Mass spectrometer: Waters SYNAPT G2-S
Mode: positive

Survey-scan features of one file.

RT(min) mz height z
9.24 551.503 1.9e3 1
9.32 173.079 7.1e3 1
9.32 385.292 4.7e3 1
9.32 429.318 2.7e3 -
9.38 399.308 5.4e3 1
9.38 443.333 5.2e3 1
9.38 170.097 5.1e3 1
9.38 828.711 3.2e3 1
9.38 215.126 2.5e3 1
9.38 427.244 2.4e3 -
9.52 311.256 3.3e4 1
9.52 355.282 1.2e4 1
9.52 229.141 4.0e3 -
9.52 256.263 3.1e3 -
9.52 273.167 2.0e3 -
9.57 337.235 9.1e3 -
9.57 487.359 5.0e3 -
9.57 217.105 4.5e3 -
9.79 325.271 5.2e3 1
9.90 369.298 9.7e3 -
9.90 413.323 6.6e3 -
9.90 457.349 3.3e3 -
9.98 550.629 3.1e3 1
10.17 385.234 1.9e3 -
10.57 413.266 8.3e3 1
10.63 393.297 1.4e4 1
11.09 441.296 2.1e3 1
12.12 610.182 3.7e3 -
12.12 611.183 2.6e3 1
12.38 684.203 2.6e3 1
13.03 467.204 2.1e3 1
13.22 371.162 5.9e3 -
13.30 848.768 1.7e4 1
13.30 827.708 1.5e4 1
13.30 601.518 1.2e4 1
13.30 575.502 7.9e3 1
13.30 158.964 6.6e3 -
13.30 577.517 6.3e3 1
13.30 603.532 3.9e3 -
13.30 801.692 2.9e3 -
13.30 822.753 2.8e3 1
13.30 194.118 2.0e3 -
13.36 124.087 1.6e4 -
13.36 230.141 7.2e3 -
13.36 118.087 6.9e3 -
13.36 140.068 3.7e3 -
13.42 141.984 1.1e4 -
13.42 115.964 9.5e3 -
13.42 125.986 7.2e3 -
13.42 133.930 4.6e3 -
13.42 112.967 2.2e3 -
13.50 101.950 4.4e3 -
13.50 115.958 2.8e3 -
13.50 108.962 2.1e3 -
13.56 131.930 4.2e3 -
13.77 113.964 1.7e4 -
13.77 141.959 2.6e3 -
13.83 137.988 1.1e4 1
14.02 167.917 4.1e3 1
